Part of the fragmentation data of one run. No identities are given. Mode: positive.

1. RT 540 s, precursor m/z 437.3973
strong (>30%): 161.0642
medium (5-30%): 162.1325 277.1955 303.0590 418.1851 418.9686 421.2229
weak (<5%): 347.2141 406.1389 420.0164

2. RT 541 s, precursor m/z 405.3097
strong (>30%): 247.1380 289.2084 343.2999 344.3966 369.2520 377.0068 385.2536 386.1462 387.1790
medium (5-30%): 348.0747

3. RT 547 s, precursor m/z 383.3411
strong (>30%): 355.0326 356.0276 365.3312
medium (5-30%): 150.9854 336.9781 338.0449 353.9843 364.1879 364.9992 366.2888

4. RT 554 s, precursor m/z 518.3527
strong (>30%): 184.0405 500.3146
medium (5-30%): 185.0899 501.2337
weak (<5%): 471.0738 499.1630

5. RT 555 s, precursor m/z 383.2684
strong (>30%): 355.0242
medium (5-30%): 323.0543 337.0457 338.0054 353.1156 353.9980 356.0237 364.2588 365.0631 366.0140

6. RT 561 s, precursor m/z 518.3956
strong (>30%): 184.0574 431.1022 499.0961 500.2701 501.2691
medium (5-30%): 365.0006 429.1108 457.0166 471.0956 502.1736

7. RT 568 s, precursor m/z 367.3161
strong (>30%): 339.0296
medium (5-30%): 340.0547 349.1365
weak (<5%): 303.1155 334.1301 347.2655

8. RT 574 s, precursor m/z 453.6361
strong (>30%): 175.1084 434.2331 436.2733
medium (5-30%): 176.1000 194.0549 229.2400 311.2281 421.0704 435.2285 437.1576

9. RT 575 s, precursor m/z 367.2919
strong (>30%): 339.0512
medium (5-30%): 267.1031 308.2538 320.2633 339.9893 340.2085 341.0117 347.1366 348.2367 349.1918

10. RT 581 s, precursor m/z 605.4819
strong (>30%): 545.2335 546.2196
medium (5-30%): 383.2042 443.1991 547.1975

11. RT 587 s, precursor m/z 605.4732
strong (>30%): 545.2120
medium (5-30%): 383.1210 443.2181 544.2180 546.1959 547.1585 574.2594
weak (<5%): 587.2695 588.2457

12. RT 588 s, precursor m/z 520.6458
strong (>30%): 184.0501 502.3062
medium (5-30%): 503.3051
weak (<5%): 335.1670 337.2659

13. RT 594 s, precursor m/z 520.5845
strong (>30%): 184.0396 502.3118
medium (5-30%): 415.3383 431.3084 432.2582 503.2855 504.2386

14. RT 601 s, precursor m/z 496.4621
strong (>30%): 478.3391 479.3337
medium (5-30%): 236.0792 477.0923 477.2910 480.3295
weak (<5%): 436.2991

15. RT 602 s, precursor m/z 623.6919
strong (>30%): 349.0913 419.1933 469.1404
medium (5-30%): 193.0128 263.0035 299.1325 423.1494 468.0838 607.2533
weak (<5%): 605.2586

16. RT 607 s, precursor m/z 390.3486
strong (>30%): 269.2625 370.3471 371.3481 372.2160
medium (5-30%): 329.1944 331.0321 334.1565 343.2064 354.2380 373.2424

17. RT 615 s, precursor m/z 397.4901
strong (>30%): 165.0141 379.0572 380.1423
medium (5-30%): 166.0040 283.1331 327.2695 369.0164 369.2389 378.2706 379.2583

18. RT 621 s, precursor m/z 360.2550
strong (>30%): 332.1900 342.1461 343.1655
medium (5-30%): 105.1068 156.0149 175.1111 177.1469 186.0986 333.2333
weak (<5%): 170.0762

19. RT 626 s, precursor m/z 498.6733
strong (>30%): 480.3839 481.3427
medium (5-30%): 236.1595 482.3877

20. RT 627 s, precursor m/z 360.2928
strong (>30%): 342.1735
medium (5-30%): 156.0025 170.0585 175.1563 177.1387 186.0729 332.2115 343.1464
weak (<5%): 333.2287

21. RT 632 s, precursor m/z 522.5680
strong (>30%): 184.0448 504.3153
medium (5-30%): 315.1992 339.2552 395.2826 503.2213 505.2959
weak (<5%): 185.0166

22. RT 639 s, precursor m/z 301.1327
strong (>30%): 270.2697 282.2307 283.2400
medium (5-30%): 121.0858 221.1086 245.0558 257.0442 264.1103 265.1910 271.2850

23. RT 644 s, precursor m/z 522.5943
strong (>30%): 184.0487 504.3315
medium (5-30%): 241.1406 339.3058 365.1452 476.1346 480.1470 485.2232 505.3028 506.1952

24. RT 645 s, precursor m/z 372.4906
strong (>30%): 116.1044 283.2629 300.2584 310.3219
medium (5-30%): 282.2988 284.2806 301.3511 311.3472 336.3044 354.2842

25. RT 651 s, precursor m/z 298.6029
strong (>30%): 180.0735 180.9281 280.0520
medium (5-30%): 268.1456 270.3031 279.1761 281.2665

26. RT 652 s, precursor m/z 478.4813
strong (>30%): 191.9492 217.9789 270.0311 336.0683 354.0599 356.1161 460.1956
medium (5-30%): 247.0112 248.0093 312.0323

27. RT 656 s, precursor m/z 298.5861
strong (>30%): 280.0688
medium (5-30%): 179.9932 182.1782 261.2397 279.1782 281.2366
weak (<5%): 223.9271

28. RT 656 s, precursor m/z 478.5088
strong (>30%): 192.0016 218.0051 270.0222 336.1037 354.0684 356.1031 460.2319
medium (5-30%): 247.0117 248.0164 312.0387

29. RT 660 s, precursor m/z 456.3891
strong (>30%): 438.2120
medium (5-30%): 231.1950 294.1403 439.2375
weak (<5%): 292.0970

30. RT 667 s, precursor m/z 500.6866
strong (>30%): 482.3495 483.3498 485.2732
medium (5-30%): 236.1093 268.9821 359.1540 481.3781 484.4186
weak (<5%): 269.9894

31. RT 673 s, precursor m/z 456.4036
strong (>30%): 438.2299
medium (5-30%): 231.1743 292.0690 294.1083 439.2184
weak (<5%): 232.2073 287.1466

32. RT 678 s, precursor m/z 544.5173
strong (>30%): 377.2969
medium (5-30%): 175.1013 269.1875 378.2755 381.0041 393.2411 394.3090 411.2908
weak (<5%): 382.0765 526.2792

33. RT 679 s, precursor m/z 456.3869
strong (>30%): 438.2558 439.2147
medium (5-30%): 231.2003
weak (<5%): 229.2216 248.0461 292.0885 294.1469

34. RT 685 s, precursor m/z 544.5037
strong (>30%): 377.2890 378.3091
medium (5-30%): 175.0829 380.9172 393.2937 411.3130 483.2321 525.4641 526.2982 527.2953

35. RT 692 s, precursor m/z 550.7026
strong (>30%): 236.0752
medium (5-30%): 222.1058 237.0159 238.0789 294.0397 295.0056 515.2912 531.1258 532.2281 533.2276

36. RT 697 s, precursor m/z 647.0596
strong (>30%): 574.3763 575.3482
medium (5-30%): 576.3533 610.3021
weak (<5%): 611.3672 612.3401

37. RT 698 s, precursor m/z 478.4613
strong (>30%): 192.0058 218.0010 247.0042 270.0372 336.1071 354.0970 356.0920 460.2240
medium (5-30%): 248.0123 311.9857

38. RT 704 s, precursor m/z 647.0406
strong (>30%): 574.3450 575.3164
medium (5-30%): 576.3276 610.3580 611.2310 612.3563 627.2642 628.2300
weak (<5%): 629.1806

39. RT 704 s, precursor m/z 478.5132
strong (>30%): 191.9657 218.0176 246.9794 270.0466 312.0826 336.0667 354.0730 356.0690 460.2122
medium (5-30%): 461.2264

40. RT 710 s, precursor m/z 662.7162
strong (>30%): 336.1532 495.2133 549.2542 551.2623
medium (5-30%): 449.2329 588.2705 589.3237 607.3872 643.3472 645.3970

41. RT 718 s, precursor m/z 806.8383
strong (>30%): 384.1540 545.2259 645.2814 646.2319
medium (5-30%): 266.0925 385.1228 402.1575 546.2363 647.3023

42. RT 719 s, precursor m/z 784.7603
strong (>30%): 244.1028 262.1051
medium (5-30%): 234.0984 245.1252 263.1016 362.1748 441.2005 523.2230 541.2025 623.2800

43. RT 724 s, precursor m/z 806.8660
strong (>30%): 384.1516 545.2300 645.2578
medium (5-30%): 266.1206 385.1098 546.2502 646.2767 647.3181
weak (<5%): 402.1579

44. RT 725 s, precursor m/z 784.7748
strong (>30%): 244.1049 262.1179 523.2290
medium (5-30%): 245.0763 263.0629 362.1286 495.1676 540.7264 541.1766 765.4823

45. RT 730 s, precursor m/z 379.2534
strong (>30%): 145.0949 253.1497 295.2072 309.2397
medium (5-30%): 159.0893 185.1330 199.1293 239.1645 296.1956 310.2085

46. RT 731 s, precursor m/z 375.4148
strong (>30%): 195.0540 223.1055 249.0965 250.1404 251.0948 305.2122
medium (5-30%): 171.0528 209.0600 236.0392 252.2008

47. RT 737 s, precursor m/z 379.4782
strong (>30%): 145.0892 253.1573 295.2090 309.1956
medium (5-30%): 173.0806 185.0889 199.0960 239.1224 254.1614 281.2325

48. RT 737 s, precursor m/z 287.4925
strong (>30%): 175.1034 269.1875
medium (5-30%): 123.1035 135.0799 161.0586 173.1264 189.0835 203.1048 213.1171 270.1893

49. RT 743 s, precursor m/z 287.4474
strong (>30%): 175.0559 203.0788 269.1971
medium (5-30%): 123.1011 161.0783 173.0863 189.1107 213.1059 231.1371 270.1399

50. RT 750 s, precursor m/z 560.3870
strong (>30%): 391.3249 427.2659 542.2843
medium (5-30%): 392.2788 401.3175 409.2998 410.2459 428.3110 516.2345 543.3084

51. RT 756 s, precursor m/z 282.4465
strong (>30%): 247.2226 265.2238
medium (5-30%): 109.1379 135.1353 149.1094 163.1627 177.1622 191.2005 248.2202 266.2439

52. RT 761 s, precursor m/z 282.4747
strong (>30%): 247.2497 265.2141
medium (5-30%): 121.1212 135.0951 149.1241 163.1259 177.2042 248.2072 263.2805 266.2509

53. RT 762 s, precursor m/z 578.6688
strong (>30%): 236.0205
medium (5-30%): 237.0429 294.0765 433.2986 519.3085 533.2851 559.3934 560.2286 560.5115 561.1525

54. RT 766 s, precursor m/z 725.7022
strong (>30%): 435.3034 453.3000
medium (5-30%): 405.3079 417.3107 436.2885 454.2536 689.4118 695.4929 707.0677 707.4143

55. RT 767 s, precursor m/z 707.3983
strong (>30%): 417.2899 435.2925 689.2731 689.4706 705.5139
medium (5-30%): 377.2530 405.2680 436.3361 690.2147 690.5107

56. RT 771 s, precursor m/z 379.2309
strong (>30%): 251.1323 253.1494 293.1890 295.2230 309.2032
medium (5-30%): 159.0658 185.0945 269.1925 294.1771 307.1928

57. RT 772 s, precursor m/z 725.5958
strong (>30%): 435.3152 436.3225 453.2428
medium (5-30%): 405.2369 417.2394 454.2759 695.4146 696.4546 706.4233 707.2758

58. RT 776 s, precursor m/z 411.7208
strong (>30%): 393.2863 394.3050
medium (5-30%): 267.0917 269.0964 287.1675 323.1479 365.3033 375.2394 383.2919 395.3456

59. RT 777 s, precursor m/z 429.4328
strong (>30%): 383.3025 411.2908
medium (5-30%): 241.2242 285.1355 287.1747 365.3140 384.3540 393.2997 410.3105 412.3519

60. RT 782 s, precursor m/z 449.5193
strong (>30%): 182.9917 347.2347 403.3580 405.2806 411.2266 412.4318 424.7097 429.3506 430.2759 431.3841

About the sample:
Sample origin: Fungi
Acquired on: amaZon X
Preparation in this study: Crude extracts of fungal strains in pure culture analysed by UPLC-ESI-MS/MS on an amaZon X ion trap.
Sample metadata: method: UPLC-ESI-MS/MS, amaZon X; setting: root endosphere isolate; material: crude extract of pure fungal culture
Title: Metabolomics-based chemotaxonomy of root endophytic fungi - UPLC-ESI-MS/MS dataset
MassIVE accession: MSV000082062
